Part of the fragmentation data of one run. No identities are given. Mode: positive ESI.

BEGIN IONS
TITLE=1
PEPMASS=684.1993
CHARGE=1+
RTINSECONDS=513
221.0937 3
267.1330 4
281.1159 3
324.9630 3
340.9228 29
355.0746 22
428.9627 100
444.9550 2
615.8422 5
END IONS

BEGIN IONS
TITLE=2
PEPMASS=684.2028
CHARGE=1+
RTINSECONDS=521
207.1003 3
267.1256 3
281.1218 2
340.9469 38
355.0632 20
428.9264 100
429.4754 2
615.7039 6
END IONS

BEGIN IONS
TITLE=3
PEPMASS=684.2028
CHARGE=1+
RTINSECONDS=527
221.1097 5
340.9816 33
355.0542 17
358.8164 4
428.9159 100
615.7912 4
END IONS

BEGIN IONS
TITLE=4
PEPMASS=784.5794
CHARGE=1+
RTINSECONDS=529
184.1363 100
185.0581 12
185.9084 4
269.2732 5
439.0400 3
482.3137 3
528.3260 9
599.5958 9
645.5092 3
715.6545 16
716.3624 7
741.4044 14
END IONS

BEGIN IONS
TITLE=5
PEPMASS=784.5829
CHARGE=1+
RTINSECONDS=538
184.1050 100
185.1017 16
186.0871 6
522.3353 3
528.4476 5
599.2592 14
633.5040 2
715.7144 7
716.8668 3
741.5201 11
742.0516 2
766.3270 2
END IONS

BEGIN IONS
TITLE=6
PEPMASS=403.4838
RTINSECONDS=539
121.0472 3
188.2213 3
189.9995 15
201.1290 3
216.7698 3
265.9145 7
267.0035 17
275.0439 2
276.8719 6
283.1739 4
284.3024 9
329.0484 7
334.8542 100
335.7744 5
342.9185 8
356.8620 3
368.2253 4
385.2825 13
386.3167 12
END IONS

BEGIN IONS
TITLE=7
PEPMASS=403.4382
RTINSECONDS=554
190.0900 15
217.7683 3
226.9043 13
266.0301 12
266.8478 50
273.3284 4
276.9748 17
283.2808 10
284.2394 20
296.9554 4
320.9572 3
321.9565 4
332.8629 3
334.9499 100
335.8625 4
356.8481 20
385.2361 23
END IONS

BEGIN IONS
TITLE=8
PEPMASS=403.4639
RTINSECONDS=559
189.1770 6
216.9977 6
246.9091 2
265.9628 5
266.9823 24
277.0228 20
295.1414 3
321.0470 9
334.8282 100
336.2209 4
343.1743 11
343.9008 8
344.8606 3
347.3711 8
356.7676 15
357.3557 8
358.1891 8
360.8636 3
383.0431 4
385.1900 19
END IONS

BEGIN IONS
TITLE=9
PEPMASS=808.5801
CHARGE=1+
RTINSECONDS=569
184.0831 100
185.1837 19
480.1707 8
487.2142 10
507.4632 3
552.2969 15
623.4991 20
679.4973 2
739.6603 9
748.8277 3
765.5294 10
785.9575 3
END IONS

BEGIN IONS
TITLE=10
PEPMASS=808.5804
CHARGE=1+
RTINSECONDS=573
184.0609 100
185.0627 11
487.3166 5
552.2449 25
615.4469 2
623.4938 29
671.7140 2
735.4471 3
739.4644 5
765.5416 8
END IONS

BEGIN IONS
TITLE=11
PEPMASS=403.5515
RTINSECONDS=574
177.1291 4
190.0679 10
216.9542 3
218.8616 7
232.8182 2
266.1401 4
267.0357 42
277.1813 8
287.1420 4
320.9969 16
329.1292 8
334.8357 100
335.3636 4
335.9145 13
342.8598 7
385.3038 15
END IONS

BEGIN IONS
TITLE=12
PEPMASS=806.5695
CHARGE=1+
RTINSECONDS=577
184.0476 100
550.3422 4
623.5761 2
661.4942 3
746.3350 12
747.4657 11
END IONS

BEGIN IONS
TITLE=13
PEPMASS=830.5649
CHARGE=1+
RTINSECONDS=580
463.3636 3
477.2727 3
561.5455 3
604.9424 6
647.3636 3
693.7054 29
730.6364 3
761.5121 15
762.7216 14
770.0000 3
770.6003 9
771.3738 100
780.5086 8
783.2681 14
813.2271 6
END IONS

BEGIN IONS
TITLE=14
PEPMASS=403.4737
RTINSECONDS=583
209.2177 4
233.0402 3
243.2355 4
266.9965 16
272.8672 4
284.2388 16
286.1263 4
316.1447 4
328.9585 12
334.9350 100
335.9568 9
344.9590 4
374.1470 3
385.3056 19
END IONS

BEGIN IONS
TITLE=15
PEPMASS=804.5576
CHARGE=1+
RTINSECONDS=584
184.1463 25
621.4144 12
745.3214 100
END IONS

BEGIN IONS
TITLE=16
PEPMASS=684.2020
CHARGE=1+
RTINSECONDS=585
267.0012 5
341.0884 27
355.0791 21
428.9361 100
547.6826 3
615.8220 3
666.5667 5
END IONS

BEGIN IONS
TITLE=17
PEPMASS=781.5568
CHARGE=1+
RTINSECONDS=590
184.0356 92
185.2196 5
597.4207 17
598.4901 8
712.6439 4
713.7700 2
721.3151 100
722.3541 89
END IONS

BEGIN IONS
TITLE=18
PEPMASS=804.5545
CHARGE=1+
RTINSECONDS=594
184.1759 30
621.4787 15
649.8544 3
745.3151 100
END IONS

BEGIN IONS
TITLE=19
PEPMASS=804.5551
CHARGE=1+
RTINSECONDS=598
184.1732 30
621.4548 16
668.5557 3
745.3261 100
761.4969 3
END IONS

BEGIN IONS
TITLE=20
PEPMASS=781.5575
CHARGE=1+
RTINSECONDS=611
184.0262 74
185.1095 5
597.4332 9
598.5233 7
721.3277 100
722.3174 45
END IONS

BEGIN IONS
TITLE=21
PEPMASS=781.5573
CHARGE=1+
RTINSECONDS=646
184.0482 100
185.0296 7
597.4133 15
598.5386 7
721.3268 99
722.2595 52
END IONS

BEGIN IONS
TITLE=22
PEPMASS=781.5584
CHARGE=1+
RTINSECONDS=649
184.0426 93
185.0795 4
597.3831 15
598.5434 6
721.4047 100
722.3745 41
END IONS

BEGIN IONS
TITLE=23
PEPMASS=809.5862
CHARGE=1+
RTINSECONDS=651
184.0561 100
185.0482 22
186.1465 7
552.3866 9
552.9509 3
553.4975 4
623.5499 3
624.4268 50
625.5984 2
626.3193 3
740.7070 4
749.4002 13
750.4346 6
766.5259 2
790.9803 3
END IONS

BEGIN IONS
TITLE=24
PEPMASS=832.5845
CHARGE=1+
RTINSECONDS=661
267.2217 3
281.1835 7
324.8554 4
355.0648 15
373.0905 5
502.9480 4
504.1338 3
550.2277 3
552.3457 15
569.3078 3
645.5834 3
647.3194 3
649.6365 11
677.3154 3
696.0347 3
764.6055 8
773.4854 100
END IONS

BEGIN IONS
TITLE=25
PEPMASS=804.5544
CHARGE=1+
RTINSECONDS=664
184.1299 34
621.3773 17
743.9454 2
744.5472 2
745.3561 100
END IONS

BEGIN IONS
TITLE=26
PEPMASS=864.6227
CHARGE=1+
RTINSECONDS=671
509.4546 7
529.4545 5
651.6754 14
688.7731 14
779.1013 24
779.7791 15
782.5909 12
796.5255 35
804.5065 33
805.2306 15
806.5400 100
834.1818 5
835.5017 18
846.8182 5
847.7273 5
END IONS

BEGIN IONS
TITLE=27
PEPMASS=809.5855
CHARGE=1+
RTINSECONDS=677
184.0432 100
185.1066 24
186.0928 6
374.0652 2
480.2943 4
481.4337 3
487.2502 2
488.1922 5
530.9827 2
552.2559 9
553.2620 11
624.4396 47
668.2901 2
740.7598 3
749.4691 13
750.5995 5
766.4869 4
END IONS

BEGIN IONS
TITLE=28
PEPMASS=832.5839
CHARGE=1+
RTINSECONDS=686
281.0551 20
319.2351 4
355.1408 16
487.2157 4
550.7664 5
645.3638 5
647.4993 2
649.4993 5
687.7692 4
745.5837 3
764.8605 3
771.9588 2
773.3292 100
786.3166 4
814.0809 6
END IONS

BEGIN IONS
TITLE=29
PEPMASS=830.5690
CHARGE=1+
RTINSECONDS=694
208.0095 3
502.6526 2
550.3952 2
605.3331 4
645.2627 3
646.4479 8
647.4696 15
743.3365 7
762.6727 3
770.4134 44
771.3539 100
END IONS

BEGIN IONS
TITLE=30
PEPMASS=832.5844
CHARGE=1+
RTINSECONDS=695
355.0220 18
439.1470 3
474.3195 4
502.6799 5
504.3368 11
522.4299 13
550.3511 6
552.5012 3
629.4124 2
649.5397 23
742.5090 3
745.7729 3
772.6463 6
773.4655 100
804.9514 3
814.4038 2
815.4991 2
END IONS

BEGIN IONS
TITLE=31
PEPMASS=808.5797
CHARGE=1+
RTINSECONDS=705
184.0497 100
185.0350 15
480.3338 2
487.3264 4
552.2242 10
748.3234 4
749.3845 5
765.4539 2
END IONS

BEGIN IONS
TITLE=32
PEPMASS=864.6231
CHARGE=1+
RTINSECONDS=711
207.1818 6
550.4964 9
779.3919 50
782.3264 9
795.7273 5
796.6214 58
804.5828 100
806.4219 56
812.5180 20
END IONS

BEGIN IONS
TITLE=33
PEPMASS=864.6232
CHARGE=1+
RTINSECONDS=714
561.1344 8
596.3636 4
608.1818 4
679.3556 20
796.5455 4
804.5253 48
806.5757 100
837.5020 17
END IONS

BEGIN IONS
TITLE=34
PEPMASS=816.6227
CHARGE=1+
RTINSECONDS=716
311.2353 6
426.4546 3
437.6785 9
479.0909 4
511.4091 8
545.4092 10
674.7273 3
675.5737 28
680.2554 13
748.6364 3
757.3640 16
758.4065 100
769.5455 3
773.3672 43
795.4999 7
END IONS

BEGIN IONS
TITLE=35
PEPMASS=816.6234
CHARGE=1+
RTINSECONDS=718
213.2264 6
528.3220 6
531.3161 6
580.3230 11
599.4633 13
612.8182 3
640.7273 3
647.6492 20
661.5455 3
675.2667 38
675.7973 17
731.5455 3
746.2728 3
748.5932 7
757.3052 45
757.8488 10
758.5441 100
760.6841 11
771.5863 6
773.5990 19
781.5005 7
END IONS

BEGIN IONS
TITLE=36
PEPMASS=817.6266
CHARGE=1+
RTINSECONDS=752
226.9091 5
257.1818 6
368.3106 38
527.3141 13
561.5455 5
676.4559 24
681.0265 46
723.5021 13
736.5910 11
759.4615 100
774.1871 45
799.6841 10
END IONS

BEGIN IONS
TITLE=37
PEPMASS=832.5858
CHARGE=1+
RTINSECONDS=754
280.7761 3
355.1150 5
504.5204 3
568.4711 2
648.5120 7
649.4777 20
771.4785 4
772.3983 43
773.3847 100
END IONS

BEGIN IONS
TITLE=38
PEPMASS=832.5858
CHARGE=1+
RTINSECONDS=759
281.0778 2
284.2544 2
355.1056 5
504.3466 3
522.2086 5
550.4305 12
568.3943 2
648.4406 4
649.5363 13
771.3896 3
772.3832 41
773.4491 100
END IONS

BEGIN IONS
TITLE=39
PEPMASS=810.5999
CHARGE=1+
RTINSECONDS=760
184.0592 100
185.0573 15
186.1157 4
526.3162 3
528.3210 5
552.2302 4
553.2002 7
554.3236 3
625.5082 2
750.4630 10
751.4625 2
767.5460 2
END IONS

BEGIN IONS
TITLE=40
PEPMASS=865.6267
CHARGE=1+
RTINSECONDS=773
780.5602 100
783.5540 8
797.0484 3
805.4820 26
806.2263 3
807.4297 27
807.9475 3
813.6782 5
END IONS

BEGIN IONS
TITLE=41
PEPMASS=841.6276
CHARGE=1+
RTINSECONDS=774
558.2728 3
585.4064 7
686.3636 2
704.0137 16
768.3120 6
781.4683 100
783.5641 39
END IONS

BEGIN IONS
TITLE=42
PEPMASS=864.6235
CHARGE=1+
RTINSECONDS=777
407.0909 3
478.3743 13
568.5999 7
747.3636 4
779.9706 6
780.6014 8
781.3250 8
782.4611 15
796.4061 72
804.3317 88
805.0000 4
806.5147 100
817.3636 3
847.4009 7
END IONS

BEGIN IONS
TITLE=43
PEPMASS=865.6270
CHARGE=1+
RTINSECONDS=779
478.4113 4
780.5203 100
797.5464 4
805.4835 14
807.4926 18
819.4006 4
END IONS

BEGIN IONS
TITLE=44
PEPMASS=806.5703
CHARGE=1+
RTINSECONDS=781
184.0631 100
623.3715 3
746.3388 14
747.3464 14
END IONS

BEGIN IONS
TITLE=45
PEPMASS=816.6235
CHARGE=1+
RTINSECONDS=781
437.3636 3
449.4546 2
466.2234 10
472.2256 8
509.7711 4
535.1818 3
539.2810 19
545.1337 5
629.4073 6
630.9102 10
647.5078 6
674.5441 60
675.5197 93
733.6774 4
753.3038 9
753.8182 3
756.5488 4
757.5378 35
758.3109 100
772.3467 61
773.4481 40
797.7766 4
END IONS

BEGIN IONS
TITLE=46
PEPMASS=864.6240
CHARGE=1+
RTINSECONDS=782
526.5059 6
580.2728 3
780.5455 3
782.4952 16
796.1461 26
796.6749 5
804.3345 100
806.5373 76
814.7273 2
818.0909 2
846.5988 6
END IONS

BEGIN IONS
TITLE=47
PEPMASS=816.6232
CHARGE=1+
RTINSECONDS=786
309.2292 6
461.2715 8
502.5851 4
535.7743 5
539.2251 4
562.3636 3
637.2349 6
674.5328 40
675.5034 100
749.0009 8
753.4093 7
756.6367 8
757.5280 10
758.3881 94
772.1904 64
773.4207 37
END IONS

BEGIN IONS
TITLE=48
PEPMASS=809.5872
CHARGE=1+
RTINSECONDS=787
184.0769 100
185.0560 12
186.0012 5
373.2697 2
480.2154 5
487.1797 5
488.1962 2
552.2262 17
553.1946 6
625.4295 3
749.4085 15
750.5219 7
765.4786 4
766.5164 2
END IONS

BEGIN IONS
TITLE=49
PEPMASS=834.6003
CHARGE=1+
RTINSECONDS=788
186.0961 9
207.8297 9
355.1042 7
355.9023 10
441.2047 29
487.2379 23
506.3323 44
508.1357 7
509.2321 14
524.2183 16
550.4198 47
551.1874 10
552.1939 99
649.5258 29
650.4690 32
651.3134 9
747.4613 30
766.7169 8
774.0235 35
774.5281 100
775.4875 80
791.6142 20
END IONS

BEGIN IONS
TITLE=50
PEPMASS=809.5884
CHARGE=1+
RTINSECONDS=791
184.0349 100
185.0282 9
186.1458 5
373.2297 2
480.1968 5
487.2126 3
552.2277 17
553.3429 5
625.5777 2
749.2656 17
750.5063 6
765.4172 4
766.4036 3
END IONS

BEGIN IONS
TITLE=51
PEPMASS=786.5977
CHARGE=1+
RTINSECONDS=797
184.0849 100
185.0728 13
186.1372 3
645.4197 15
743.3634 37
END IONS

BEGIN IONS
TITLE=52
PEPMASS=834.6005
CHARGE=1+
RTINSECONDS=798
208.0511 11
373.2821 9
441.3025 10
463.3017 7
487.3400 22
506.3314 42
522.3569 5
524.3162 5
530.3647 4
550.2968 7
552.2554 70
627.5869 9
649.4755 20
650.4800 18
736.6238 7
747.6472 9
773.4850 5
774.4252 100
775.2742 37
775.7915 14
791.5677 26
817.2172 5
END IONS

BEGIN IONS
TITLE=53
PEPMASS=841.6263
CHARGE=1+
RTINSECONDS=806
478.4427 17
585.0000 4
700.8553 8
702.4546 3
725.4546 3
781.5483 100
783.5486 97
END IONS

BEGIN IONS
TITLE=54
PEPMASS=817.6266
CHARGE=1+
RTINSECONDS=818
283.0000 6
396.3636 5
561.1818 4
641.6824 9
675.3664 21
676.5077 100
731.3636 5
758.6365 18
771.0000 5
773.3673 22
774.3826 68
783.7273 6
END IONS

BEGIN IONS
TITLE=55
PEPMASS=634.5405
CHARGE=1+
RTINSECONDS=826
335.2191 2
337.1902 15
339.3586 3
599.4524 23
616.4492 9
617.4304 100
END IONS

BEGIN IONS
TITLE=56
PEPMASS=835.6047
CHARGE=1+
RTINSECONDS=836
207.9969 60
418.3636 2
506.4771 26
524.4584 11
525.4517 8
550.3611 39
551.4773 26
569.3083 5
580.1818 2
610.1818 2
628.5910 33
650.5295 100
651.6893 23
652.5162 17
737.5024 5
748.3987 62
766.9670 6
774.3921 31
775.5210 89
776.5440 66
793.4895 11
817.4175 16
END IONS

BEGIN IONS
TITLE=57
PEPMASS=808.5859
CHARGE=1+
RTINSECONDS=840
184.0667 100
624.4868 7
625.5273 14
747.4648 5
748.4051 56
749.4043 89
END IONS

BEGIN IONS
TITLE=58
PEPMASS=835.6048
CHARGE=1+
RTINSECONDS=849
208.0077 49
356.0493 9
400.8988 13
442.9154 12
506.2061 47
507.4579 58
508.4630 12
524.3571 50
525.2507 18
550.4374 36
551.4059 58
569.1956 14
611.5071 10
627.4950 8
650.4999 87
651.5051 21
652.5795 25
748.4128 88
775.1942 100
775.7322 28
776.4565 70
818.4984 12
END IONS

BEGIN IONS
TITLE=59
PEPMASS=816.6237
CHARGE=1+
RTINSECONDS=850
267.0456 2
489.4957 2
629.4109 4
630.3694 4
631.4079 4
675.5252 24
747.8280 5
757.5157 4
758.4390 29
770.7120 5
772.4999 10
773.4507 100
END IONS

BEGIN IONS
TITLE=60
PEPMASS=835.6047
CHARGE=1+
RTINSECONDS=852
208.1282 11
281.0561 3
341.2185 9
506.4575 42
507.4637 19
524.4542 46
525.4803 11
550.3453 38
551.4437 22
552.2236 9
650.3927 25
651.4011 16
737.4894 4
748.6072 26
766.6537 7
773.6925 4
774.5056 6
775.5610 100
776.5518 83
789.3622 6
793.2708 5
817.5573 8
END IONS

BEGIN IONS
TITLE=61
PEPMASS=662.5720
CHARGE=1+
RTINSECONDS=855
307.2475 7
309.3692 39
311.3626 17
325.3593 7
333.3290 10
334.1661 11
337.4017 6
351.1395 100
352.3091 87
364.8690 7
383.4487 12
407.2443 38
408.2955 47
525.9562 8
593.5634 13
599.4730 27
616.6848 5
617.4597 100
627.6102 23
644.1766 12
644.6815 10
645.4446 86
END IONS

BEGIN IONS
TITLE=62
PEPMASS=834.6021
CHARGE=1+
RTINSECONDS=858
207.9295 3
506.3286 7
524.3530 15
550.2272 23
649.4945 10
650.4924 14
651.3705 4
747.2250 5
773.3980 3
774.4092 100
775.4002 48
817.6122 2
END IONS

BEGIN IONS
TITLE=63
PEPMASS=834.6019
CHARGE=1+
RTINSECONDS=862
208.0918 3
355.1378 4
506.3164 12
524.3561 10
550.3390 17
649.6133 4
650.4614 17
651.2903 3
651.8353 2
667.6311 2
747.3605 3
773.2887 9
773.8417 12
774.3939 100
775.4456 70
817.4995 3
END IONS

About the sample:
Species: Mus musculus
MS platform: LTQ-FT Thermo Scientific
Preparation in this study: Lipid droplets isolated from mouse liver, lipids extracted, diluted 1:50 for TG and 1:3 for phospholipids; reverse-phase C18 UHPLC (Hypersil GOLD) with positive ESI on LTQ-FT Ultra.
Sample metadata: genotype: wild type; method: TG positive mode LC-MS, LTQ ion trap; treatment: fasted, normal chow diet; material: hepatocyte lipid droplets
Project: MetaboLights MTBLS26 - GNPS Lipidomic analysis of lipid droplets from murine hepatocytes reveals distinct signatures for nutritional stress.
Repository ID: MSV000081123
